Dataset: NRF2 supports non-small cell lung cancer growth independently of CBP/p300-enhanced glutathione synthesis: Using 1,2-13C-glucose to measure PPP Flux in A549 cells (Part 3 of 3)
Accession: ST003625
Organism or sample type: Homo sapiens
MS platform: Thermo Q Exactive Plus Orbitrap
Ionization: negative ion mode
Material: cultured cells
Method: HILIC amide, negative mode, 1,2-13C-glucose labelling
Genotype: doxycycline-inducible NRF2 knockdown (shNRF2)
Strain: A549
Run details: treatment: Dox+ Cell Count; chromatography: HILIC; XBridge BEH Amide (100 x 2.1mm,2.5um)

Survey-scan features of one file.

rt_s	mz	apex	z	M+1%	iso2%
281	525.838	2.6e6	-	-	-
281	626.777	1.9e6	-	-	-
281	362.841	1.8e6	-	-	-
281	740.729	1.3e6	-	-	-
281	418.849	1.1e6	-	-	-
281	322.848	9.4e5	-	-	-
281	466.837	9.3e5	-	-	-
281	413.866	9.2e5	-	-	-
281	443.877	9.0e5	-	-	-
281	784.693	8.9e5	-	-	-
281	266.905	8.6e5	-	-	-
281	384.822	8.2e5	-	-	-
281	625.794	7.9e5	-	-	-
281	707.756	7.8e5	-	-	-
281	729.738	6.3e5	-	-	-
281	80.962	5.3e5	-	-	-
281	615.786	5.2e5	-	-	-
281	488.861	4.4e5	-	-	-
281	735.704	3.7e5	-	-	-
282	489.819	4.6e6	-	-	-
282	511.801	4.0e6	-	-	-
282	434.864	3.9e6	-	-	-
282	391.842	3.2e6	-	-	-
282	533.783	3.2e6	-	-	-
282	418.891	3.2e6	-	-	-
282	560.790	2.8e6	-	-	-
282	527.817	2.8e6	-	-	-
282	284.916	2.8e6	-	-	-
282	549.799	2.7e6	-	-	-
282	467.837	2.2e6	-	-	-
282	516.826	1.8e6	-	-	-
282	718.746	1.6e6	-	-	-
282	762.711	1.2e6	-	-	-
282	658.768	1.1e6	-	-	-
282	702.731	9.7e5	-	-	-
282	514.847	9.2e5	-	-	-
282	565.814	7.7e5	-	-	-
282	369.860	7.1e5	-	-	-
282	724.713	6.7e5	-	-	-
282	460.818	6.7e5	-	-	-
282	254.926	5.2e5	-	-	-
282	482.800	5.1e5	-	-	-
282	338.892	4.4e5	-	-	-
282	414.845	4.3e5	-	-	-
282	568.798	4.2e5	-	-	-
282	343.983	3.9e5	-	-	-
282	68.975	3.7e5	-	-	-
282	322.918	3.4e5	-	-	-
282	438.836	3.3e5	-	-	-
282	154.927	3.3e5	-	-	-
282	685.773	3.1e5	-	-	-
282	462.813	5.0e6	-	-	-
282	642.751	4.8e6	-	-	-
282	440.831	4.8e6	-	-	-
282	246.960	4.7e6	-	-	-
282	220.899	4.6e6	-	-	-
282	280.921	3.9e6	-	-	-
282	571.781	3.2e6	-	-	-
282	538.808	3.1e6	-	-	-
282	318.877	2.8e6	-	-	-
282	582.773	2.5e6	-	-	-
282	593.763	2.0e6	-	-	-
282	587.796	1.7e6	-	-	-
282	554.823	1.7e6	-	-	-
282	609.778	1.7e6	-	-	-
282	574.785	1.4e6	-	-	-
282	426.857	1.4e6	-	-	-
282	522.875	1.3e6	-	-	-
282	669.758	1.2e6	-	-	-
282	288.887	1.2e6	-	-	-
282	680.749	1.1e6	-	-	-
282	686.799	1.1e6	-	-	-
282	691.740	1.0e6	-	-	-
282	324.885	7.3e5	-	-	-
282	458.851	6.1e5	-	-	-
282	713.721	5.5e5	-	-	-
282	407.858	5.4e5	-	-	-
282	480.814	4.7e5	-	-	-
282	442.877	4.4e5	-	-	-
282	382.837	3.5e5	-	-	-
282	473.845	2.7e6	-	-	-
282	429.840	2.5e6	-	-	-
282	631.760	2.2e6	-	-	-
282	402.833	2.1e6	-	-	-
282	421.853	2.1e6	-	-	-
282	544.816	1.6e6	-	-	-
282	696.764	1.4e6	-	-	-
282	473.804	1.3e6	-	-	-
282	653.743	1.2e6	-	-	-
282	366.919	1.1e6	-	-	-
282	647.776	9.4e5	-	-	-
282	686.716	9.3e5	-	-	-
282	425.836	8.4e5	-	-	-
282	563.794	7.9e5	-	-	-
282	548.799	7.3e5	-	-	-
282	724.755	7.3e5	-	-	-
282	218.932	7.3e5	-	-	-
282	675.724	7.1e5	-	-	-
282	228.949	7.0e5	-	-	-
282	485.815	6.6e5	-	-	-
